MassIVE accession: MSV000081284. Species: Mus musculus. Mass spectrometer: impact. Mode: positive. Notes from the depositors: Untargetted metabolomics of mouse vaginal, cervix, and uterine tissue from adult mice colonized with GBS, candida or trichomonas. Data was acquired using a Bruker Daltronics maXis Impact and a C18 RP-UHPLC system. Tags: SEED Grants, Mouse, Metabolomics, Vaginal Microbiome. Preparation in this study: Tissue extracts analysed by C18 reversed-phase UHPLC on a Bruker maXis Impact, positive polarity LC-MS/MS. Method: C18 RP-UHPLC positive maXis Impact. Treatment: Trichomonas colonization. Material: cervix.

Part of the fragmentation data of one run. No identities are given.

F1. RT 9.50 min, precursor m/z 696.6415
311.2901 [999]
312.2941 [208]
313.2961 [21]
696.6380 [266]

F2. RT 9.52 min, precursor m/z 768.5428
146.9793 [291]
184.0709 [973]
185.0745 [60]
203.1770 [69]
341.3000 [378]
342.3036 [73]
597.4709 [64]
627.5253 [999]
628.5293 [550]
629.5305 [164]
721.4696 [73]
754.5275 [77]
756.5360 [59]
766.5662 [78]

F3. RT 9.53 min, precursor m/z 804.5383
86.0956 [83]
146.9800 [594]
164.9905 [60]
184.0711 [999]
599.4935 [102]
621.4760 [561]
622.4794 [249]
623.4872 [93]
721.4698 [48]
745.4656 [350]
746.4696 [173]
747.4753 [95]
780.5368 [64]
804.5383 [492]

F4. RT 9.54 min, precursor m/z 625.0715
475.9860 [23]
477.9830 [46]
539.9982 [106]
558.0063 [34]
622.0189 [999]
623.0225 [214]
625.0718 [113]

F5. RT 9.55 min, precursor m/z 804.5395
86.0956 [140]
146.9801 [615]
184.0709 [999]
599.4956 [124]
600.4996 [47]
601.5087 [63]
621.4758 [486]
622.4791 [205]
623.4873 [120]
745.4665 [323]
746.4717 [187]
747.4766 [137]
780.5397 [55]
804.5381 [433]

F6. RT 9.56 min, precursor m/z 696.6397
311.2159 [25]
311.2905 [999]
312.2942 [220]
313.2985 [20]
696.6392 [309]

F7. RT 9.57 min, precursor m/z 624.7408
393.9618 [31]
455.9771 [22]
475.9854 [22]
477.9815 [35]
539.9976 [88]
541.0013 [24]
558.0073 [31]
622.0177 [999]
623.0186 [158]
624.7406 [100]

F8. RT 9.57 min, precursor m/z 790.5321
146.9795 [233]
164.0070 [154]
184.0711 [999]
649.5061 [169]
650.5091 [96]
729.4727 [135]
730.4747 [89]
747.4841 [131]
786.5266 [138]
787.0298 [435]
787.5306 [263]
788.0308 [86]
788.5420 [146]
790.5219 [206]

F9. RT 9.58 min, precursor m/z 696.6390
311.2902 [999]
312.2931 [239]
313.2981 [34]
696.6384 [266]

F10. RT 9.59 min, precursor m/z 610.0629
255.2311 [38]
283.2605 [143]
311.2930 [53]
610.0642 [999]

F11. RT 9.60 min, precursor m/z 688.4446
283.2608 [33]
309.2739 [39]
311.2861 [39]
312.2925 [58]
685.4285 [113]
686.4478 [51]
688.4481 [999]

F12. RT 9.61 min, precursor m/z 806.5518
146.9798 [478]
184.0710 [999]
599.4950 [70]
601.5093 [86]
621.4731 [252]
622.4781 [141]
623.4907 [173]
624.4953 [83]
745.4650 [207]
746.4695 [111]
747.4809 [152]
748.4828 [77]
804.5365 [285]
806.5518 [288]

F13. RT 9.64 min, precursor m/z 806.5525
86.0950 [77]
146.9797 [631]
184.0708 [999]
601.5089 [94]
621.4750 [264]
622.4758 [112]
623.4895 [232]
624.4929 [94]
745.4649 [178]
746.4684 [88]
747.4813 [243]
748.4812 [136]
804.5370 [280]
806.5530 [428]

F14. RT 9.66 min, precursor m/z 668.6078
283.2589 [999]
284.2628 [203]
311.2890 [955]
312.2925 [209]
668.6066 [479]

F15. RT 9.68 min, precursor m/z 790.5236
146.9798 [427]
164.0054 [263]
184.0705 [999]
605.4803 [122]
649.5050 [314]
650.5072 [152]
729.4678 [361]
730.4726 [195]
747.4799 [172]
786.5255 [151]
787.0281 [509]
787.5289 [306]
788.5406 [346]
790.5180 [343]

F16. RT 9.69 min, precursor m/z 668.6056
283.2584 [999]
284.2611 [180]
311.2891 [946]
312.2920 [200]
668.6063 [408]

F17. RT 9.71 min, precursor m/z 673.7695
283.2596 [209]
284.2602 [193]
285.2638 [125]
311.2894 [123]
312.2943 [190]
313.2964 [91]
670.6096 [220]
671.4828 [114]
671.6111 [81]
673.7674 [999]

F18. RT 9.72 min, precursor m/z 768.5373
146.9792 [81]
184.0706 [999]
185.0742 [56]
203.1754 [42]
330.2730 [45]
341.3002 [243]
342.3039 [49]
627.5231 [614]
628.5251 [340]
629.5286 [56]
766.1620 [47]
766.4985 [42]
766.5605 [64]
766.8219 [40]

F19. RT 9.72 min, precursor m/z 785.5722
86.0946 [34]
146.9796 [247]
184.0703 [999]
185.0740 [52]
577.5051 [62]
599.4878 [95]
600.4944 [42]
723.4761 [111]
724.4794 [55]
729.4698 [47]
781.5384 [28]
782.5481 [186]
783.5535 [92]
785.5696 [29]

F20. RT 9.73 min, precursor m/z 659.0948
283.2599 [42]
284.2672 [35]
311.2921 [42]
638.8942 [39]
655.5892 [38]
656.9059 [37]
657.4277 [41]
659.0939 [999]

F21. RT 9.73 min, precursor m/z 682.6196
283.2582 [234]
284.2618 [96]
297.2755 [502]
298.2760 [124]
311.2884 [999]
312.2926 [315]
325.2965 [44]
398.3571 [284]
658.7589 [81]
659.0917 [44]
659.4250 [78]
679.4547 [86]
680.4376 [54]
682.6199 [771]

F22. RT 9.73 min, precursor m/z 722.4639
184.0688 [192]
361.2671 [44]
542.4820 [50]
577.5082 [61]
578.5122 [261]
579.5109 [54]
722.4648 [999]

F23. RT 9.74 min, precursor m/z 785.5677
86.0953 [36]
146.9792 [247]
184.0704 [999]
185.0735 [56]
577.5046 [53]
598.4776 [35]
599.4872 [107]
600.4932 [35]
723.4756 [107]
724.4800 [44]
729.4687 [56]
782.5483 [165]
783.5549 [80]
785.5670 [29]

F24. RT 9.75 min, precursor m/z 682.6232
283.2581 [214]
297.2739 [355]
298.2704 [59]
311.2896 [999]
312.2942 [269]
313.2867 [28]
398.3535 [140]
399.3644 [48]
658.7636 [29]
659.0963 [74]
659.4233 [42]
679.4440 [63]
680.4429 [37]
682.6221 [545]

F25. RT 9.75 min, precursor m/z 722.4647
184.0705 [206]
361.2667 [41]
397.2651 [59]
577.5096 [74]
578.5086 [265]
579.5171 [66]
722.4651 [999]

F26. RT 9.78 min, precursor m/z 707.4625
184.0698 [669]
185.0748 [64]
311.2895 [64]
704.5978 [102]
705.4258 [41]
707.4570 [999]

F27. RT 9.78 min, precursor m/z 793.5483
120.9641 [158]
146.9794 [606]
164.0051 [476]
184.0703 [999]
597.4738 [163]
623.4866 [193]
627.5167 [166]
649.5054 [518]
650.5098 [251]
747.4802 [369]
748.4775 [298]
780.5358 [386]
790.5166 [425]
791.5248 [354]

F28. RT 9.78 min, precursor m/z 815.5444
146.9798 [181]
184.0701 [999]
185.0742 [92]
207.9931 [46]
627.5130 [40]
631.4942 [77]
755.4823 [155]
756.4985 [78]
757.4926 [41]
780.5347 [62]
812.5021 [222]
812.5978 [41]
813.5084 [159]
815.5438 [931]

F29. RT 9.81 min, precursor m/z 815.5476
146.9782 [134]
164.9899 [39]
184.0697 [646]
185.0719 [64]
207.9916 [40]
631.4909 [46]
755.4849 [125]
756.4850 [71]
780.5421 [50]
806.5394 [27]
811.5920 [23]
812.5016 [150]
813.5067 [132]
815.5473 [999]

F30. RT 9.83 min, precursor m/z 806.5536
146.9797 [999]
184.0699 [699]
601.5058 [235]
602.5078 [99]
621.4697 [133]
623.4895 [506]
624.4922 [250]
625.5014 [93]
745.4674 [103]
747.4783 [524]
748.4821 [215]
749.4909 [119]
804.5353 [164]
806.5508 [734]

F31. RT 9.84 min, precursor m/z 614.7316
255.2271 [32]
283.2579 [50]
614.7343 [999]

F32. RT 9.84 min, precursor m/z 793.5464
120.9641 [154]
146.9784 [673]
164.0055 [333]
184.0702 [999]
597.4753 [192]
623.4900 [177]
649.5037 [336]
650.5059 [214]
721.4655 [269]
747.4769 [409]
748.4814 [164]
780.5375 [374]
790.5274 [327]
791.5252 [236]

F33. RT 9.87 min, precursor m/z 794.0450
146.9799 [778]
164.0057 [285]
184.0700 [999]
575.4938 [155]
597.4749 [286]
649.5034 [269]
721.4601 [281]
747.4813 [331]
748.4880 [179]
780.5364 [370]
781.5294 [163]
782.5472 [179]
790.5247 [224]
791.5260 [193]

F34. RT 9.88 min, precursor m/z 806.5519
86.0951 [126]
146.9793 [999]
184.0703 [578]
601.5057 [217]
602.5105 [123]
621.4717 [111]
623.4877 [516]
624.4889 [187]
625.5028 [90]
747.4800 [463]
748.4818 [245]
749.4915 [93]
804.5324 [128]
806.5514 [775]

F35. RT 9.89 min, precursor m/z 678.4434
283.2573 [58]
297.2727 [167]
298.2791 [26]
311.2883 [400]
312.2921 [27]
398.3570 [54]
664.6702 [40]
675.3513 [27]
675.4213 [38]
675.5024 [66]
676.4208 [48]
676.5032 [29]
676.5661 [37]
678.4414 [999]

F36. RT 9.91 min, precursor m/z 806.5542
86.0953 [141]
146.9792 [999]
184.0703 [499]
601.5062 [223]
602.5127 [94]
621.4740 [78]
623.4898 [522]
624.4922 [214]
625.5006 [104]
747.4789 [507]
748.4838 [230]
749.4885 [96]
804.5329 [147]
806.5510 [800]

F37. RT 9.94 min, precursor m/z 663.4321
158.9607 [33]
283.2574 [744]
309.2702 [43]
311.2903 [750]
312.3031 [32]
354.3275 [38]
467.3639 [42]
660.4096 [49]
660.5725 [56]
661.3906 [40]
661.4610 [145]
661.5827 [49]
663.4307 [999]

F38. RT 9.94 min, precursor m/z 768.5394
146.9795 [57]
164.0048 [34]
184.0707 [999]
185.0721 [56]
226.9453 [43]
341.2982 [102]
361.2677 [30]
627.5211 [287]
628.5266 [129]
765.4854 [103]
765.8256 [97]
766.1550 [78]
766.4985 [61]
766.5564 [91]

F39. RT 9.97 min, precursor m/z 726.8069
146.9795 [59]
184.0679 [118]
685.4178 [70]
723.5402 [136]
726.8030 [999]

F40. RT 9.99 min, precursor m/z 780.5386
86.0953 [89]
146.9798 [999]
184.0704 [920]
575.4937 [233]
576.4976 [112]
577.5096 [92]
597.4749 [513]
598.4765 [212]
599.4861 [138]
721.4630 [459]
722.4683 [266]
723.4768 [167]
724.4821 [60]
780.5357 [763]

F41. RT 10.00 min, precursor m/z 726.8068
184.0701 [186]
685.4223 [125]
723.5413 [66]
724.5427 [60]
726.8025 [999]

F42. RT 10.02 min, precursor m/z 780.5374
86.0953 [100]
146.9798 [999]
164.9893 [67]
184.0705 [913]
575.4915 [217]
576.4969 [121]
577.5082 [98]
597.4752 [470]
598.4788 [198]
599.4885 [128]
721.4658 [486]
722.4683 [214]
723.4796 [148]
780.5375 [768]

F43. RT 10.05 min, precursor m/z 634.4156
90.9741 [85]
158.9625 [165]
226.9484 [562]
631.4056 [50]
631.4567 [49]
631.9047 [45]
632.1595 [38]
634.4164 [999]

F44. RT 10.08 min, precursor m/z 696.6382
311.2892 [999]
312.2922 [235]
313.2957 [23]
696.6383 [284]

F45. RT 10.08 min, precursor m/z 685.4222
283.2576 [166]
297.2755 [210]
298.2771 [38]
311.2892 [573]
312.2936 [220]
398.3575 [125]
399.3593 [59]
682.6196 [262]
682.7759 [322]
683.1176 [436]
683.4468 [309]
683.6213 [213]
683.7792 [106]
685.4252 [999]

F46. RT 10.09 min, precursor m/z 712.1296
226.9470 [62]
712.1265 [999]

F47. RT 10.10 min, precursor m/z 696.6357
311.2897 [999]
312.2922 [221]
696.6370 [270]

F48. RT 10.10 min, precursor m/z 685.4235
283.2580 [109]
297.2734 [202]
298.2780 [54]
311.2913 [548]
312.2900 [113]
398.3588 [110]
399.3586 [29]
682.6228 [195]
682.7811 [423]
683.1119 [425]
683.4477 [276]
683.6257 [140]
683.7780 [104]
685.4256 [999]

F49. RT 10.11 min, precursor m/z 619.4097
291.9367 [44]
351.9541 [114]
371.9636 [48]
393.9618 [128]
413.9724 [98]
415.9663 [82]
455.9788 [131]
475.9843 [233]
477.9796 [313]
478.9784 [61]
539.9943 [745]
540.9921 [96]
558.0081 [253]
619.4074 [999]

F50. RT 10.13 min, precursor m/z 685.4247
226.9484 [45]
283.2607 [110]
297.2749 [191]
311.2911 [429]
312.2935 [132]
398.3599 [102]
399.3620 [58]
682.6240 [256]
682.7791 [629]
683.1162 [683]
683.4487 [368]
683.6265 [102]
683.7792 [234]
685.4250 [999]

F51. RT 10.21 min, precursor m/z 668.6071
158.9607 [26]
226.9494 [20]
283.2589 [999]
284.2625 [205]
285.2642 [20]
311.2898 [890]
312.2931 [204]
313.2936 [28]
668.6058 [446]

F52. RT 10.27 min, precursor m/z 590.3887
252.8713 [39]
587.5383 [479]
588.5400 [145]
590.3913 [999]

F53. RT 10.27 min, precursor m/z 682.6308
226.9501 [86]
283.2610 [265]
297.2758 [337]
298.2873 [78]
311.2900 [999]
312.2942 [222]
313.2949 [63]
398.3569 [338]
679.4467 [123]
680.4715 [65]
682.6277 [476]

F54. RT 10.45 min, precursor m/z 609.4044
129.9855 [67]
158.9633 [57]
197.9722 [42]
226.9476 [89]
255.2246 [32]
265.9590 [66]
283.2564 [65]
326.2997 [49]
609.4048 [999]

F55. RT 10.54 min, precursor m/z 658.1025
226.9522 [82]
252.8720 [49]
269.2422 [109]
270.2447 [66]
283.2595 [224]
284.2646 [106]
297.2791 [72]
311.2880 [97]
312.2926 [61]
320.8585 [50]
654.5938 [57]
655.5930 [64]
656.4016 [62]
658.1019 [999]

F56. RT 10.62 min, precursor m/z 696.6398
158.9618 [21]
218.9174 [27]
226.9487 [73]
311.2260 [20]
311.2908 [999]
312.2933 [236]
696.6371 [225]

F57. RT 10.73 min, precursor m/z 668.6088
90.9754 [26]
129.9869 [30]
158.9633 [88]
226.9489 [221]
265.9604 [20]
283.2601 [999]
284.2643 [172]
297.2794 [30]
311.2906 [866]
312.2962 [254]
313.2979 [24]
668.6095 [468]

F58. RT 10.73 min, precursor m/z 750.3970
226.9480 [37]
361.2690 [73]
709.3705 [999]
710.3718 [503]
711.3699 [529]
712.3727 [170]

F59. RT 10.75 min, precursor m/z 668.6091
90.9765 [26]
158.9624 [74]
226.9486 [155]
283.2604 [999]
284.2632 [187]
311.2436 [36]
311.2915 [995]
312.2949 [205]
313.2924 [24]
668.6092 [504]

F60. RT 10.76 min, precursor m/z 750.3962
361.2734 [38]
709.3716 [999]
710.3733 [445]
711.3716 [513]
712.3710 [150]
713.3702 [24]

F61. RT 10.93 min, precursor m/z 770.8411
90.9757 [36]
158.9624 [167]
184.0728 [41]
226.9494 [999]
227.9527 [32]
265.9650 [26]
294.9355 [59]
362.9213 [219]
363.9232 [22]
430.9113 [82]
431.9256 [22]
498.8944 [24]
731.4833 [34]

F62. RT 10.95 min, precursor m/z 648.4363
90.9766 [38]
129.9859 [52]
158.9640 [156]
226.9480 [238]
265.9613 [38]
347.1816 [60]
466.8619 [52]
645.4332 [39]
648.4345 [999]

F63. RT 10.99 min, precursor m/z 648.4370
90.9765 [31]
129.9870 [45]
158.9624 [88]
226.9501 [197]
243.9387 [65]
645.4277 [45]
648.4365 [999]

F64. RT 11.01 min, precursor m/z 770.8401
90.9753 [55]
158.9626 [211]
184.0712 [38]
226.9493 [999]
228.9573 [29]
265.9602 [102]
294.9345 [78]
362.9268 [229]
363.9195 [27]
430.9098 [164]

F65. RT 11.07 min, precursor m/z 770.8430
90.9757 [47]
158.9626 [160]
164.0057 [21]
184.0686 [31]
226.9495 [999]
227.9551 [30]
265.9611 [31]
294.9353 [52]
362.9236 [180]
363.9265 [22]
430.9098 [93]
498.8994 [39]

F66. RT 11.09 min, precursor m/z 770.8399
90.9764 [72]
129.9885 [26]
158.9628 [156]
164.0048 [37]
226.9506 [999]
227.9513 [44]
265.9606 [46]
294.9389 [69]
362.9225 [203]
430.9113 [128]
431.9101 [26]
498.8977 [37]
755.9111 [27]

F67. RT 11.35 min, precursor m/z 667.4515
90.9766 [39]
129.9861 [48]
158.9637 [149]
226.9511 [386]
283.2614 [999]
284.2660 [236]
311.2935 [852]
312.2980 [140]
440.2001 [44]
496.2542 [66]
497.2728 [41]
552.3315 [71]
608.3842 [82]
667.4500 [658]

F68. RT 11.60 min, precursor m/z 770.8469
90.9776 [28]
158.9625 [196]
226.9511 [999]
227.9573 [41]
265.9596 [39]
294.9376 [44]
362.9249 [198]
363.9279 [23]
430.9151 [153]
498.8976 [25]

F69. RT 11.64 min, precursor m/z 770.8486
90.9774 [25]
158.9634 [143]
226.9510 [999]
227.9534 [47]
265.9599 [44]
294.9386 [84]
362.9256 [238]
363.9283 [20]
430.9111 [169]
498.8922 [33]

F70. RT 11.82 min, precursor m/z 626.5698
158.9659 [174]
226.9509 [409]
255.2323 [282]
283.2630 [999]
284.2655 [173]
311.2917 [158]
312.2974 [102]
342.2937 [128]
370.3295 [493]
371.3354 [129]
398.3653 [89]
623.0315 [354]
624.0275 [147]
626.5699 [638]
